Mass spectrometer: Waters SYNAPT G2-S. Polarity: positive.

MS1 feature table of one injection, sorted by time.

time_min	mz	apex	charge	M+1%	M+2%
10.02	528.191	6.8e2	-	-	-
10.02	599.221	6.8e2	-	-	-
10.02	410.019	6.6e2	-	-	-
10.02	517.164	6.6e2	1	36	-
10.02	564.258	6.0e2	-	-	-
10.02	136.060	5.3e2	-	-	-
10.02	670.260	5.1e2	-	-	-
10.02	455.136	4.6e2	-	-	-
10.02	900.211	4.1e2	-	-	-
10.04	610.172	7.0e2	-	-	-
10.04	285.157	6.2e2	-	-	-
10.04	161.090	4.4e2	-	-	-
10.04	439.212	4.9e2	-	-	-
10.04	489.177	4.9e2	-	-	-
10.04	691.322	4.5e2	-	-	-
10.04	1055.287	4.4e2	-	-	-
10.04	537.257	4.3e2	-	-	-
10.04	909.249	4.3e2	-	-	-
10.04	254.117	4.3e2	-	-	-
10.05	907.235	8.0e2	-	-	-
10.05	458.596	7.4e2	-	-	-
10.05	255.130	7.2e2	-	-	-
10.05	621.280	6.4e2	-	-	-
10.05	329.108	5.0e2	-	-	-
10.05	368.175	4.2e2	-	-	-
10.05	149.024	8.3e2	-	-	-
10.05	576.264	7.3e2	-	-	-
10.05	329.102	5.6e2	-	-	-
10.05	186.058	5.5e2	-	-	-
10.05	643.256	5.3e2	-	-	-
10.05	983.259	4.5e2	-	-	-
10.05	533.227	4.2e2	-	-	-
10.05	281.045	4.1e2	-	-	-
10.05	687.194	6.9e2	-	-	-
10.05	544.163	4.9e2	1	57	-
10.05	599.228	4.5e2	-	-	-
10.05	734.311	4.2e2	-	-	-
10.08	572.231	5.8e2	-	-	-
10.11	241.267	5.2e2	-	-	-
10.12	761.205	7.7e2	-	-	-
10.12	352.210	4.6e2	-	-	-
10.12	378.159	4.1e2	-	-	-
10.13	280.091	5.1e2	-	-	-
10.13	462.183	4.3e2	-	-	-
10.13	214.249	8.2e2	-	-	-
10.13	479.203	6.8e2	-	-	-
10.13	603.274	5.4e2	-	-	-
10.13	1056.277	5.0e2	1	87	-
10.13	462.202	4.1e2	-	-	-
10.14	528.257	6.1e2	-	-	-
10.14	577.246	5.7e2	-	-	-
10.14	356.110	4.8e2	-	-	-
10.15	417.161	8.0e2	-	-	-
10.15	329.102	6.0e2	-	-	-
10.15	916.182	5.2e2	-	-	-
10.16	610.176	6.8e2	-	-	-
10.16	485.201	5.4e2	-	-	-
10.16	836.220	4.4e2	-	-	-
10.16	528.352	5.4e2	-	-	-
10.16	557.218	5.2e2	-	-	-
10.16	1054.280	5.2e2	-	-	-
10.16	486.181	4.6e2	-	-	-
10.17	319.126	7.9e2	-	-	-
10.17	156.074	4.3e2	-	-	-
10.18	324.141	6.4e2	-	-	-
10.18	286.306	4.5e2	-	-	-
10.18	517.169	4.4e2	-	-	-
10.19	471.172	5.4e2	-	-	-
10.19	452.201	4.9e2	-	-	-
10.19	236.088	4.9e2	-	-	-
10.19	1054.277	4.5e2	-	-	-
10.19	762.208	4.4e2	-	-	-
10.19	159.045	4.2e2	-	-	-
10.19	351.149	7.2e2	-	-	-
10.19	493.223	5.2e2	-	-	-
10.19	397.136	4.7e2	-	-	-
10.19	320.111	4.5e2	-	-	-
10.19	347.128	4.5e2	-	-	-
10.19	285.330	4.3e2	-	-	-
10.19	304.079	5.5e2	-	-	-
10.19	270.139	4.3e2	-	-	-
10.20	528.357	8.5e2	1	31	-
10.20	444.173	6.6e2	-	-	-
10.20	980.269	5.7e2	-	-	-
10.20	670.325	4.7e2	-	-	-
10.21	195.119	8.5e2	-	-	-
10.21	110.070	6.8e2	-	-	-
10.21	983.262	4.8e2	-	-	-
10.21	368.173	4.5e2	-	-	-
10.22	416.152	4.8e2	-	-	-
10.22	390.165	6.0e2	-	-	-
10.22	268.295	5.9e2	-	-	-
10.22	252.119	4.8e2	-	-	-
10.22	489.184	4.5e2	-	-	-
10.23	630.263	6.0e2	-	-	-
10.23	241.268	5.4e2	-	-	-
10.25	390.161	8.0e2	-	-	-
10.25	501.192	6.0e2	-	-	-
10.25	412.211	4.9e2	-	-	-
10.25	378.161	4.8e2	-	-	-
